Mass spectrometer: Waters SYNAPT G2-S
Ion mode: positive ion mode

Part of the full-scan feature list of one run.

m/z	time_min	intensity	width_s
786.348	14.14	6.3e2	5
258.279	14.14	5.6e2	30
752.236	14.14	5.6e2	3
600.292	14.14	5.5e2	3
698.315	14.14	4.8e2	2
433.162	14.14	9.4e2	18
739.382	14.14	6.9e2	5
741.863	14.14	6.4e2	3
717.366	14.14	5.6e2	10
752.886	14.14	4.6e2	2
560.229	14.15	7.3e2	4
544.170	14.15	6.2e2	14
832.236	14.15	6.1e2	17
575.235	14.15	4.7e2	12
617.244	14.15	4.6e2	3
706.346	14.15	7.8e2	6
615.211	14.15	7.6e2	7
702.314	14.15	6.8e2	12
881.452	14.15	6.1e2	8
338.162	14.15	5.2e2	12
261.080	14.15	4.9e2	3
147.010	14.15	4.6e2	15
576.270	14.16	8.5e2	13
651.325	14.16	5.6e2	4
270.144	14.17	7.0e2	27
719.319	14.17	5.1e2	5
524.228	14.18	7.7e2	12
574.244	14.18	6.8e2	10
427.151	14.18	5.5e2	21
635.807	14.18	5.2e2	4
648.299	14.18	8.8e2	5
523.242	14.18	7.5e2	10
763.386	14.18	6.9e2	6
750.371	14.18	5.7e2	3
682.350	14.18	5.3e2	3
625.328	14.18	5.0e2	4
928.470	14.18	4.5e2	2
378.164	14.20	5.3e2	14
866.432	14.20	4.9e2	4
242.283	14.20	4.6e2	5
676.313	14.20	7.1e2	2
542.214	14.20	5.9e2	8
591.278	14.20	5.8e2	12
236.091	14.20	5.7e2	4
775.364	14.20	4.8e2	2
457.159	14.20	4.7e2	4
849.415	14.20	4.5e2	3
502.200	14.21	8.6e2	5
246.079	14.21	6.0e2	8
564.772	14.21	5.9e2	6
491.214	14.21	4.8e2	8
768.397	14.21	4.8e2	5
706.844	14.21	4.6e2	3
843.390	14.21	9.4e2	25
416.155	14.21	6.7e2	11
618.276	14.21	5.3e2	4
605.283	14.21	4.9e2	4
352.214	14.21	4.6e2	4
662.307	14.21	4.6e2	2
718.344	14.22	8.9e2	17
627.286	14.22	6.9e2	6
560.226	14.22	6.2e2	6
280.095	14.22	5.9e2	8
581.291	14.22	4.9e2	10
449.200	14.22	4.7e2	3
636.313	14.22	4.5e2	6
345.088	14.22	4.5e2	4
533.239	14.22	9.5e2	2
418.155	14.22	6.1e2	9
731.279	14.22	4.5e2	4
724.364	14.23	5.4e2	4
785.395	14.23	5.0e2	2
483.253	14.23	4.7e2	4
631.264	14.23	4.6e2	6
773.364	14.24	5.7e2	10
719.333	14.24	7.9e2	5
462.208	14.24	7.8e2	6
856.378	14.24	6.8e2	8
687.300	14.24	6.4e2	17
595.260	14.24	6.3e2	5
338.144	14.24	6.2e2	9
586.251	14.24	6.2e2	56
816.393	14.24	6.2e2	2
454.161	14.24	6.0e2	8
758.337	14.24	5.1e2	5
692.328	14.24	4.9e2	6
789.397	14.24	4.8e2	4
505.232	14.24	9.3e2	10
706.337	14.24	7.6e2	14
613.250	14.24	5.6e2	5
561.198	14.24	5.4e2	8
905.468	14.24	5.1e2	3
503.213	14.27	7.5e2	12
560.234	14.27	6.1e2	6
753.387	14.30	6.9e2	7
111.092	14.30	6.9e2	6
261.078	14.30	4.5e2	10
183.084	14.30	5.3e2	6
752.232	14.30	4.7e2	16
303.106	14.31	5.9e2	13
410.180	14.31	5.5e2	6
303.088	14.31	5.5e2	12
675.328	14.32	5.9e2	5
445.178	14.32	5.8e2	2
757.282	14.32	5.6e2	30
767.117	14.32	5.1e2	5
453.191	14.32	4.5e2	6
405.166	14.32	4.5e2	7
615.208	14.32	6.4e2	28
788.402	14.32	5.3e2	7
476.209	14.32	5.2e2	12
676.320	14.32	4.6e2	8
528.753	14.33	7.1e2	11
586.290	14.33	5.4e2	10
368.180	14.33	4.6e2	4
777.884	14.33	4.5e2	5
363.157	14.33	5.7e2	16
242.283	14.33	5.2e2	7
693.349	14.33	4.6e2	3
872.352	14.33	4.5e2	3
574.250	14.33	7.6e2	5
731.281	14.33	5.6e2	5
652.327	14.33	5.2e2	3
817.412	14.33	5.1e2	4
702.316	14.34	7.8e2	8
544.171	14.34	5.8e2	9
721.367	14.34	5.6e2	3
560.225	14.34	5.4e2	10
718.333	14.34	4.8e2	4
560.242	14.35	8.6e2	14
364.142	14.35	7.7e2	26
280.116	14.35	7.3e2	2
706.841	14.36	6.0e2	3
777.391	14.36	5.4e2	4
158.951	14.36	5.0e2	9
378.165	14.36	4.6e2	7
742.357	14.36	4.7e2	5
427.151	14.36	4.7e2	8
578.253	14.36	4.6e2	7
777.379	14.37	9.1e2	10
347.132	14.37	6.7e2	20
415.170	14.37	6.0e2	1
834.236	14.37	5.8e2	10
692.335	14.37	5.5e2	3
326.377	14.37	5.4e2	16
733.354	14.37	5.3e2	11
704.347	14.37	4.9e2	4
644.317	14.37	4.7e2	2
528.196	14.38	7.6e2	15
801.317	14.38	6.8e2	4
671.325	14.38	5.8e2	20
613.252	14.38	4.7e2	7
746.356	14.38	9.5e2	17
719.325	14.38	9.1e2	13
668.349	14.38	7.9e2	11
604.276	14.38	6.9e2	5
576.261	14.38	6.0e2	2
660.247	14.38	5.9e2	14
551.260	14.39	6.0e2	3
524.223	14.39	5.8e2	10
489.208	14.39	5.4e2	6
445.181	14.39	5.1e2	4
542.218	14.39	5.9e2	7
489.200	14.39	5.8e2	4
241.273	14.39	5.1e2	4
812.344	14.40	8.7e2	20
152.070	14.40	8.1e2	16
888.430	14.40	7.0e2	5
662.316	14.40	6.8e2	1
687.294	14.40	6.6e2	3
447.138	14.40	5.7e2	31
338.162	14.40	5.6e2	10
824.419	14.40	4.8e2	7
930.467	14.40	4.7e2	4
706.349	14.41	7.0e2	9
817.386	14.41	5.7e2	5
688.288	14.41	4.7e2	4
684.285	14.41	4.6e2	3
378.165	14.41	5.9e2	5
275.104	14.41	5.4e2	8
576.271	14.42	8.2e2	3
698.323	14.42	8.0e2	3
472.181	14.42	5.2e2	4
236.092	14.42	4.9e2	3
715.309	14.44	8.6e2	22
324.146	14.44	8.5e2	3
433.179	14.44	6.1e2	15
439.219	14.44	6.0e2	20
557.233	14.44	5.7e2	4
753.384	14.44	4.7e2	3
329.113	14.44	9.3e2	4
746.350	14.44	7.0e2	4
649.292	14.44	6.9e2	14
434.195	14.44	5.9e2	10
657.288	14.44	5.7e2	5
626.300	14.44	5.7e2	4
489.187	14.44	5.5e2	7
758.332	14.44	5.3e2	5
296.293	14.44	4.8e2	11
828.319	14.44	4.8e2	11
270.144	14.45	7.7e2	3
810.421	14.45	6.8e2	6
843.391	14.45	6.3e2	12
306.309	14.46	7.3e2	6
670.265	14.46	7.1e2	4
503.210	14.46	6.6e2	9
304.084	14.46	6.1e2	31
726.364	14.46	5.9e2	4
686.351	14.46	5.7e2	4
647.299	14.46	5.4e2	1
368.180	14.46	4.8e2	4
491.216	14.47	5.4e2	17
763.380	14.47	8.1e2	3
324.156	14.47	7.4e2	3
533.226	14.47	7.1e2	13
618.276	14.47	7.0e2	3
599.788	14.47	6.0e2	9
627.285	14.47	5.8e2	9
576.263	14.47	5.5e2	3
723.364	14.47	5.0e2	3
473.132	14.47	4.9e2	5
457.161	14.47	4.8e2	10
635.312	14.48	9.3e2	11
844.392	14.48	4.7e2	4
515.214	14.48	8.6e2	23
631.282	14.48	8.2e2	28
486.189	14.48	7.0e2	21
715.319	14.48	6.9e2	3
507.216	14.48	6.5e2	17
710.361	14.48	6.1e2	4
769.379	14.48	5.7e2	3
534.239	14.48	5.3e2	8
551.265	14.48	7.2e2	2
545.224	14.48	7.0e2	10
679.341	14.48	6.6e2	4
418.153	14.48	6.3e2	3
707.346	14.48	5.0e2	7
504.217	14.48	4.6e2	2
767.110	14.49	7.6e2	28
773.355	14.49	7.2e2	13
575.240	14.49	6.3e2	8
528.202	14.49	6.3e2	5
485.211	14.49	5.5e2	6
280.096	14.49	5.3e2	11
511.240	14.49	4.6e2	4
718.351	14.49	6.3e2	4
279.133	14.49	5.5e2	7
551.254	14.50	8.9e2	6
489.208	14.51	7.1e2	8
591.284	14.51	5.7e2	2
600.290	14.51	5.0e2	26
705.342	14.51	4.9e2	6
670.829	14.52	8.5e2	24
687.296	14.52	6.8e2	6
776.378	14.52	4.5e2	6
652.327	14.53	6.4e2	9
251.040	14.53	4.8e2	4
742.357	14.53	6.2e2	6
763.393	14.53	5.7e2	11
524.226	14.53	5.6e2	6
275.094	14.56	8.9e2	15
706.343	14.56	7.7e2	8
675.325	14.56	8.1e2	4
405.168	14.56	7.5e2	12
338.162	14.56	5.2e2	8
680.340	14.56	5.1e2	5
631.265	14.56	4.9e2	4
529.250	14.56	4.5e2	8
626.801	14.56	4.5e2	10
462.202	14.57	7.5e2	9
111.092	14.57	6.7e2	7
595.261	14.57	5.7e2	7
976.500	14.57	4.9e2	6
828.320	14.57	4.8e2	5
578.254	14.58	4.7e2	7
617.251	14.58	4.6e2	7
662.309	14.58	6.4e2	5
657.328	14.58	6.1e2	7
431.164	14.58	5.8e2	9
688.287	14.58	5.0e2	7
260.094	14.58	4.7e2	10
733.351	14.58	4.5e2	6
295.129	14.60	6.5e2	18
304.086	14.60	6.2e2	5
851.427	14.60	4.7e2	4
693.344	14.61	6.5e2	4
880.444	14.61	4.8e2	7
834.234	14.61	4.5e2	7
715.315	14.62	6.6e2	5
768.390	14.62	6.4e2	4
696.361	14.62	5.6e2	4
352.214	14.62	5.0e2	11
576.257	14.62	4.8e2	4
743.359	14.62	4.8e2	5
574.254	14.62	5.9e2	8
434.194	14.62	5.9e2	6
462.194	14.63	7.4e2	3
668.348	14.63	7.3e2	11
728.363	14.63	6.5e2	8
671.321	14.63	6.1e2	4
242.283	14.63	5.7e2	11
698.324	14.63	5.4e2	7
652.322	14.63	4.9e2	2
533.228	14.64	7.6e2	5
883.383	14.64	6.2e2	12
605.280	14.64	5.1e2	6
625.322	14.64	4.6e2	3
927.422	14.64	4.6e2	3
861.419	14.64	4.5e2	2
233.047	14.64	4.5e2	30
801.316	14.64	8.4e2	23
280.096	14.64	6.9e2	12
715.306	14.64	6.6e2	8
397.142	14.64	5.8e2	14
494.233	14.64	5.5e2	13
718.337	14.64	4.7e2	3
872.359	14.64	4.5e2	1
324.155	14.65	8.0e2	9
518.174	14.65	5.9e2	22
447.138	14.65	5.7e2	9
246.079	14.65	5.5e2	21
752.235	14.65	5.5e2	13
622.294	14.65	5.0e2	2
834.428	14.65	4.9e2	6
560.225	14.65	4.9e2	5
445.179	14.65	4.8e2	4
687.292	14.65	4.6e2	3
799.405	14.65	4.5e2	4
480.219	14.65	9.4e2	22
467.233	14.65	8.5e2	12
763.379	14.65	8.5e2	2
576.275	14.65	6.5e2	1
183.084	14.65	6.2e2	18
258.278	14.65	5.8e2	26
632.233	14.65	5.7e2	11
772.358	14.66	9.3e2	8
732.375	14.66	7.2e2	7
599.790	14.66	7.1e2	13
781.405	14.66	6.9e2	6
489.187	14.66	5.3e2	9
328.120	14.66	5.0e2	4
523.243	14.66	4.8e2	5
833.423	14.66	4.9e2	3
936.470	14.66	4.9e2	3
416.157	14.68	7.2e2	5
613.250	14.69	5.4e2	15
502.207	14.69	5.2e2	2
758.332	14.69	5.0e2	17
622.311	14.69	4.8e2	5
374.144	14.70	8.5e2	22
621.290	14.70	8.3e2	28
741.868	14.70	7.5e2	8
718.348	14.70	5.2e2	4
790.366	14.70	4.8e2	3
777.382	14.70	4.8e2	14
578.257	14.70	7.5e2	12
561.198	14.70	5.5e2	2
786.352	14.70	8.0e2	1
761.220	14.70	7.2e2	13
810.414	14.70	5.8e2	8
275.094	14.70	5.8e2	8
474.185	14.70	4.9e2	5
489.189	14.70	4.6e2	2
730.279	14.71	8.9e2	2
671.326	14.71	7.3e2	18
595.261	14.71	6.7e2	6
416.151	14.71	6.6e2	1
452.204	14.71	6.5e2	49
698.332	14.71	6.3e2	11
788.402	14.71	5.9e2	1
378.164	14.71	5.8e2	7
757.281	14.71	5.4e2	5
757.376	14.71	5.2e2	4
670.268	14.71	8.3e2	3
692.325	14.71	5.0e2	9
528.753	14.71	4.7e2	11
180.102	14.72	7.8e2	13
692.335	14.72	5.7e2	3
745.365	14.72	7.8e2	2
462.208	14.72	7.3e2	11
524.224	14.72	6.7e2	10
799.399	14.72	6.6e2	12
719.331	14.72	6.4e2	12
719.319	14.72	5.4e2	5
600.287	14.72	5.1e2	10
660.245	14.72	4.6e2	12
503.215	14.73	7.9e2	27
616.260	14.73	6.8e2	19
556.236	14.73	6.2e2	3
159.047	14.73	5.3e2	23
338.161	14.73	5.0e2	4
246.079	14.73	5.0e2	2
665.322	14.73	4.5e2	2
400.141	14.73	8.8e2	10
772.349	14.73	8.6e2	14
630.269	14.73	7.8e2	3
785.336	14.73	7.4e2	4
489.209	14.73	6.7e2	14
545.224	14.73	6.3e2	4
617.258	14.73	5.3e2	4
